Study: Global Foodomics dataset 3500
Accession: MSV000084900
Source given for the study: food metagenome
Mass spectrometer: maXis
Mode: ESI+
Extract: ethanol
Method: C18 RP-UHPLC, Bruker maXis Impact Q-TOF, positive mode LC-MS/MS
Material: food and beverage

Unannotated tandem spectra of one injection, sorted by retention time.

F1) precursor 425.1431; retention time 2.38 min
* {131.0010, 1000}
* {425.1406, 864}
* {149.0122, 752}
* {167.0244, 450}
* {393.9711, 153}
* {331.9521, 139}
* {293.1024, 132}

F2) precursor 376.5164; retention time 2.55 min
* {199.0946, 1000}
* {177.0541, 504}
* {241.1056, 364}
* {163.0008, 260}
* {147.0438, 236}
* {199.0240, 165}
* {159.1023, 157}
* {200.0960, 152}
* {145.0239, 138}
* {149.0613, 133}
* {201.0061, 132}
* {149.0139, 122}

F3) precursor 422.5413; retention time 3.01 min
* {149.0118, 1000}
* {131.0015, 918}
* {167.0233, 496}
* {123.1160, 436}
* {202.1087, 408}
* {295.0629, 311}
* {184.1344, 293}
* {145.0491, 291}
* {98.9749, 285}
* {384.7409, 209}
* {245.1457, 184}
* {223.0500, 182}
* {324.0562, 182}
* {420.1922, 176}
* {323.0556, 174}
* {297.0736, 170}
* {237.0287, 160}
* {267.0679, 156}
* {56.9652, 150}
* {415.9731, 148}

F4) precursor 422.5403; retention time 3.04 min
* {202.1095, 1000}
* {149.0117, 706}
* {284.6855, 641}
* {131.0011, 571}
* {184.1348, 527}
* {167.0225, 515}
* {141.0905, 424}
* {285.1854, 334}
* {123.0804, 317}
* {237.0311, 275}
* {98.9744, 256}
* {203.1100, 237}
* {393.9710, 231}
* {123.1149, 223}
* {384.7386, 212}
* {415.9681, 204}
* {112.9897, 200}
* {95.0814, 183}
* {197.1192, 170}
* {215.1322, 162}

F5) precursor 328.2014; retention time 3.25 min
* {202.1081, 1000}
* {145.0485, 590}
* {216.1249, 282}
* {123.1160, 227}
* {143.0951, 212}
* {102.0895, 195}
* {84.0804, 155}
* {159.0667, 152}
* {81.0682, 101}
* {156.1048, 82}
* {137.0957, 82}
* {85.0645, 80}
* {245.1523, 71}
* {99.0418, 70}
* {177.0078, 63}
* {158.9971, 63}
* {140.1457, 60}
* {131.0007, 58}
* {203.1130, 55}

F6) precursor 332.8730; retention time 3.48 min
* {202.1077, 1000}
* {216.1233, 790}
* {145.0494, 502}
* {159.0658, 404}
* {123.1157, 376}
* {143.0941, 281}
* {115.0381, 237}
* {99.0437, 219}
* {81.0689, 179}
* {245.1509, 174}
* {164.0712, 160}
* {84.0778, 135}
* {228.1263, 125}
* {227.1418, 101}
* {203.1127, 92}
* {102.0896, 92}
* {217.1277, 83}
* {105.0567, 82}
* {204.0440, 82}
* {124.1207, 79}
* {126.0541, 64}
* {149.0595, 64}

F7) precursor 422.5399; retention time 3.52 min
* {149.0118, 1000}
* {131.0011, 918}
* {167.0222, 762}
* {216.1231, 351}
* {346.1483, 261}
* {116.9834, 236}
* {123.1159, 230}
* {215.1180, 198}
* {202.1061, 161}
* {143.0956, 155}
* {145.0502, 153}
* {159.0656, 141}
* {249.0624, 133}
* {99.0430, 131}
* {169.0155, 130}
* {86.9739, 128}
* {112.9908, 128}
* {98.9738, 126}

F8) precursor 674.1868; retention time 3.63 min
* {349.0605, 1000}
* {331.0486, 843}
* {475.0917, 777}
* {247.0554, 451}
* {375.0896, 370}
* {238.0498, 275}
* {476.0950, 251}
* {145.0508, 241}
* {587.1235, 228}
* {85.0272, 206}
* {275.0915, 205}
* {127.0393, 201}
* {350.0641, 154}
* {332.0548, 141}
* {313.0392, 126}
* {456.1187, 118}
* {97.0259, 98}
* {107.0480, 96}
* {373.0609, 86}
* {588.1201, 83}
* {391.0696, 62}
* {109.0272, 60}

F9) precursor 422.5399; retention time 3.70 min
* {149.0122, 1000}
* {131.0005, 969}
* {167.0230, 614}
* {112.9897, 179}
* {393.9702, 150}
* {257.0660, 143}
* {373.9669, 136}
* {123.1174, 118}
* {275.0789, 117}
* {265.0633, 110}
* {98.9760, 103}
* {158.9964, 98}
* {58.9613, 96}
* {240.0635, 90}

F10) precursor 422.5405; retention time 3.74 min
* {149.0126, 1000}
* {131.0015, 926}
* {167.0231, 459}
* {331.9537, 177}
* {207.0140, 115}
* {202.1088, 110}
* {150.0172, 108}
* {328.0004, 101}
* {275.0818, 99}
* {377.0211, 96}

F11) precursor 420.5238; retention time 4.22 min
* {149.0122, 1000}
* {131.0010, 885}
* {167.0223, 550}
* {415.9721, 146}
* {219.0189, 112}
* {223.0534, 99}
* {239.0457, 98}
* {393.9685, 96}
* {134.9982, 82}
* {351.9632, 82}
* {112.9926, 81}
* {116.9836, 81}
* {251.0506, 80}
* {331.9565, 80}
* {189.0058, 77}
* {259.0369, 75}

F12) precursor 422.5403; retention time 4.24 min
* {149.0130, 1000}
* {167.0229, 823}
* {131.0009, 758}
* {112.9904, 123}
* {134.9960, 100}
* {289.9417, 95}
* {413.9771, 94}
* {373.9569, 93}
* {233.0357, 91}
* {116.9872, 88}
* {98.9715, 82}
* {119.0015, 79}
* {237.0296, 78}
* {221.0047, 74}
* {328.0046, 74}

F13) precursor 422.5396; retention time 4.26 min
* {149.0121, 1000}
* {131.0007, 832}
* {167.0231, 319}
* {276.1151, 207}
* {112.9896, 149}
* {223.0457, 127}
* {151.0092, 102}
* {415.9737, 97}
* {413.9777, 92}
* {193.0101, 85}
* {351.9594, 82}
* {185.0389, 78}
* {239.0436, 77}
* {393.9567, 76}

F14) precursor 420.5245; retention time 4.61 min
* {149.0130, 1000}
* {131.0003, 759}
* {167.0236, 407}
* {112.9936, 174}
* {202.1044, 125}
* {98.9739, 122}
* {415.9748, 118}
* {100.9903, 114}
* {223.0507, 99}
* {239.0417, 90}
* {393.9683, 87}
* {395.9725, 86}
* {195.0156, 80}

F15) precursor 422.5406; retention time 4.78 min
* {149.0120, 1000}
* {131.0013, 720}
* {167.0229, 601}
* {331.9556, 154}
* {116.9859, 143}
* {393.9650, 133}
* {98.9744, 129}
* {297.9848, 110}
* {223.0430, 107}
* {373.9629, 93}
* {185.0233, 91}
* {413.9803, 85}

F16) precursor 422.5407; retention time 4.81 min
* {149.0123, 1000}
* {131.0013, 952}
* {167.0238, 528}
* {223.0500, 199}
* {98.9763, 190}
* {112.9891, 190}
* {116.9854, 172}
* {413.9713, 169}
* {134.9951, 159}
* {331.9540, 148}
* {393.9670, 144}
* {353.9556, 137}
* {132.0039, 102}

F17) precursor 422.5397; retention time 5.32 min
* {149.0113, 1000}
* {131.0003, 673}
* {167.0230, 401}
* {98.9760, 106}
* {413.9665, 81}
* {293.0591, 74}

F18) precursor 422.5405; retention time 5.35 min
* {149.0120, 1000}
* {131.0000, 895}
* {167.0240, 420}
* {112.9930, 153}
* {415.9752, 148}
* {116.9862, 131}
* {393.9688, 114}
* {313.0981, 113}
* {331.9498, 113}
* {145.0488, 101}
* {239.0449, 96}

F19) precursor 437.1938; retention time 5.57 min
* {437.1938, 1000}
* {239.0456, 144}
* {189.0090, 115}
* {170.9940, 84}
* {237.0308, 69}
* {279.0399, 69}
* {221.0352, 68}
* {128.9905, 61}
* {177.0101, 59}
* {167.0241, 58}
* {249.0301, 51}

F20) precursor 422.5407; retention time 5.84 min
* {149.0110, 1000}
* {131.0011, 958}
* {167.0235, 565}
* {331.9547, 271}
* {116.9865, 246}
* {393.9703, 192}
* {377.0157, 176}
* {267.9448, 165}
* {151.0066, 158}

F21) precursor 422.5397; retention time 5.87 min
* {131.0016, 1000}
* {149.0123, 865}
* {167.0213, 435}
* {393.9742, 182}
* {351.9660, 174}
* {241.0001, 142}
* {112.9911, 136}
* {98.9753, 125}
* {100.9911, 119}
* {256.0081, 115}
* {415.9659, 110}

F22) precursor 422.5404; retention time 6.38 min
* {131.0000, 1000}
* {149.0122, 940}
* {167.0212, 721}
* {100.9888, 293}
* {112.9901, 269}

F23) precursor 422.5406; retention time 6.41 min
* {131.0004, 1000}
* {149.0131, 926}
* {167.0232, 628}
* {331.9503, 178}

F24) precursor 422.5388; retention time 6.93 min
* {149.0122, 1000}
* {131.0008, 712}
* {167.0247, 458}
* {100.9918, 206}
* {150.0114, 185}

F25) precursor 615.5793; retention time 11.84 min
* {615.5792, 1000}
* {135.0013, 109}
* {179.0278, 50}
* {132.9885, 44}
* {184.9778, 33}
* {247.0189, 24}

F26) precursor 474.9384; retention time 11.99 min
* {135.0022, 1000}
* {132.9876, 225}
* {473.3459, 155}
* {158.9628, 152}
* {270.9776, 121}
* {184.9784, 104}
* {226.9537, 73}
* {90.9749, 58}

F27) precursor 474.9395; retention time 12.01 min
* {135.0026, 1000}
* {184.9804, 164}
* {132.9876, 155}
* {226.9521, 135}
* {473.3442, 91}
* {158.9647, 68}
* {270.9756, 65}
* {203.0537, 64}
* {227.0527, 49}
* {268.9615, 46}
* {296.9888, 45}
* {473.2661, 42}
* {179.0279, 40}

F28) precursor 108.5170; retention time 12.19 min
* {97.0080, 1000}
* {106.0139, 748}
* {88.0039, 410}
* {57.9334, 405}
* {102.9567, 252}
* {92.9488, 248}

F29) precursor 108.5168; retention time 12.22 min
* {97.0092, 1000}
* {106.0149, 557}
* {101.9479, 439}
* {99.9456, 393}
* {57.9329, 364}
* {90.9467, 244}
* {88.0046, 180}
* {92.9493, 163}
* {72.9359, 154}
* {102.9550, 145}
* {96.0090, 142}

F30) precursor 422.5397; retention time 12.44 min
* {149.0114, 1000}
* {131.0018, 984}
* {167.0227, 809}
* {265.9180, 274}
* {393.9697, 268}
* {285.9454, 165}
* {282.9265, 155}
* {151.0090, 154}
* {251.8949, 147}
* {98.9736, 145}
* {264.9009, 142}
* {236.9444, 136}
* {307.9362, 134}
* {203.9176, 132}
* {316.9355, 127}

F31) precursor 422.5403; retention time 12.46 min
* {149.0116, 1000}
* {167.0237, 660}
* {131.0003, 644}
* {271.9304, 122}
* {311.9468, 115}
* {265.9207, 108}
* {116.9822, 104}
* {247.9083, 96}
* {219.8770, 94}
* {291.9334, 92}
* {185.0349, 84}
* {393.9683, 84}
* {241.8818, 79}
* {331.9563, 77}
* {279.9036, 75}
